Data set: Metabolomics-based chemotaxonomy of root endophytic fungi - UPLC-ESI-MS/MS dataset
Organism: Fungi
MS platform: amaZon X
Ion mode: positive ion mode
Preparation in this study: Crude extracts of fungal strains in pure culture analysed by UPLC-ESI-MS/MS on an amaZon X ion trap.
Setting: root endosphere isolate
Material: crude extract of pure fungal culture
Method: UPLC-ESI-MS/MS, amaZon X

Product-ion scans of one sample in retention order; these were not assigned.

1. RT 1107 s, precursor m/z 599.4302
177.022 32
239.178 21
263.241 19
339.178 17
394.147 21
433.335 18
437.209 18
449.335 22
455.147 22
493.284 14
500.678 13
504.494 21
506.901 17
517.178 39
518.351 100
533.054 20
540.787 26
541.428 25
544.240 18
550.397 32
552.555 35
555.110 13
557.920 20
561.432 28
563.865 19
564.132 27
567.177 13
574.367 13
578.648 23
579.368 34
580.210 37
580.680 45
581.030 19
582.210 22
586.834 28
589.148 36

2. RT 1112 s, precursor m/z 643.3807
195.897 57
196.088 80
197.147 45
237.053 30
344.928 56
409.866 21
439.836 35
448.960 33
467.298 100
472.211 67
485.898 22
492.959 23
493.678 24
498.241 36
526.023 21
534.959 29
542.668 62
544.673 63
546.148 72
562.475 51
563.148 64
564.086 66
564.902 35
569.586 64
577.492 35
580.022 47
581.830 79
599.167 46
600.181 31
601.240 22
621.368 46
625.178 25
625.583 31
627.148 24
627.402 34
628.220 49

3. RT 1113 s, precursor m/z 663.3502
336.145 33
355.182 7
399.178 11
405.235 9
425.304 8
449.232 6
471.804 15
495.258 22
495.898 17
496.211 6
497.678 10
499.272 9
523.364 12
538.491 6
543.325 100
544.400 25
549.329 33
551.116 23
551.343 14
552.255 23
552.990 7
563.683 11
585.193 6
599.241 6
605.428 9
607.354 65
607.563 9
608.190 11
608.393 13
613.498 8
616.304 9
620.209 6
645.012 8
647.317 7
648.680 13
661.619 6

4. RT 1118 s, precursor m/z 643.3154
221.960 61
254.990 31
272.053 18
305.084 32
306.022 39
321.964 30
426.209 28
431.241 39
449.679 42
460.084 27
472.201 74
494.116 33
508.210 31
508.740 24
511.180 41
525.397 30
542.727 40
544.898 40
576.897 33
583.678 22
584.987 28
594.335 56
596.053 37
596.859 100
597.359 19
597.866 44
599.342 29
605.147 57
606.022 25
614.908 40
615.215 35
615.509 40
625.086 43
625.302 50
627.834 48
633.178 67

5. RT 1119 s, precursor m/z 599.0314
255.005 19
303.210 15
334.022 21
334.248 15
416.866 31
438.209 19
445.305 23
449.272 18
474.370 21
482.991 36
484.709 28
494.244 27
498.860 33
499.405 17
500.209 47
511.147 26
517.389 38
527.303 15
527.960 24
538.647 17
539.976 51
540.282 23
543.897 29
544.282 58
552.067 42
552.554 29
554.178 27
559.242 22
564.709 100
569.866 31
576.209 18
577.283 43
578.709 22
581.209 19
582.060 20
597.117 23

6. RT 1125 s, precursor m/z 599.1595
195.022 13
212.866 17
257.053 17
261.084 20
264.709 13
299.116 18
359.428 15
399.178 13
405.241 19
408.304 30
412.147 29
440.991 28
444.303 14
467.898 14
481.053 18
499.681 12
500.046 24
506.616 35
507.459 13
507.778 16
508.739 34
509.029 24
523.678 14
543.397 13
552.299 34
553.192 47
555.241 16
555.433 17
560.183 12
571.709 57
578.652 15
580.586 18
581.168 40
582.804 16
585.804 29
588.964 100

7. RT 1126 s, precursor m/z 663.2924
336.100 40
370.147 8
396.334 12
426.348 10
449.222 25
485.709 8
495.103 21
495.322 8
496.238 9
516.055 15
543.352 42
543.604 9
544.455 15
549.364 35
550.334 8
551.295 100
563.897 15
571.741 29
585.178 15
590.492 21
593.054 10
607.274 86
607.440 12
607.931 24
608.351 17
613.836 12
614.428 9
617.023 12
618.955 18
619.260 8
637.895 10
645.538 9
647.178 13
647.467 7
656.184 23
661.374 17

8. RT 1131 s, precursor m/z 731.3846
375.178 24
398.803 22
416.178 33
432.221 24
445.116 38
486.053 21
497.051 32
522.587 34
537.900 49
544.428 26
559.897 19
580.178 21
591.438 48
595.210 21
597.023 18
599.366 46
631.209 23
638.834 22
647.744 19
652.710 100
655.210 56
665.898 18
670.865 22
685.584 24
686.762 25
687.118 41
688.382 84
692.307 31
694.743 39
695.180 30
696.522 39
701.941 21
714.431 37
715.649 99
717.739 50
729.178 61

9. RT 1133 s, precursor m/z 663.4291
196.149 6
336.138 26
354.272 5
407.271 5
449.183 6
479.084 7
495.263 7
496.168 14
505.327 5
525.741 5
527.928 7
543.307 16
543.535 5
544.256 5
549.309 29
550.169 14
551.240 53
552.244 16
553.242 7
564.928 5
567.309 8
569.867 6
588.709 6
602.864 5
607.259 100
608.313 17
615.992 7
616.999 12
619.022 10
620.466 8
621.257 9
632.554 6
635.960 6
645.146 7
646.054 6
647.162 6

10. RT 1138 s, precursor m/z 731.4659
331.210 44
458.241 94
496.587 50
515.947 53
531.178 73
564.491 48
590.148 74
591.334 42
596.022 28
597.929 36
599.209 38
608.116 35
613.869 85
623.647 78
626.865 29
654.991 42
658.647 43
664.022 56
666.428 46
666.961 40
667.491 51
672.053 48
676.928 62
687.279 56
687.960 28
688.215 28
705.334 100
706.524 27
709.147 40
711.712 31
713.803 32
714.306 29
717.429 69
719.539 40
727.565 28
729.204 100

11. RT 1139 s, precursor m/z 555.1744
215.053 56
220.928 23
229.085 20
305.022 38
327.178 40
346.990 26
355.866 37
359.053 23
416.865 21
432.897 44
458.085 47
463.709 24
474.272 55
482.960 47
492.089 100
493.250 23
495.023 64
495.234 57
495.835 34
498.115 34
510.654 29
511.873 72
514.151 83
515.038 22
515.897 40
519.242 33
520.022 50
525.148 21
526.818 33
532.240 38
534.773 48
535.428 27
536.791 22
537.119 28
541.335 45
543.978 36

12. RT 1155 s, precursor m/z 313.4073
111.053 75
117.084 86
121.989 12
123.074 32
131.005 24
145.005 64
163.022 48
165.148 77
179.022 51
221.038 23
225.053 69
227.128 100
239.208 12
257.080 7
267.053 32
276.991 16
296.770 15
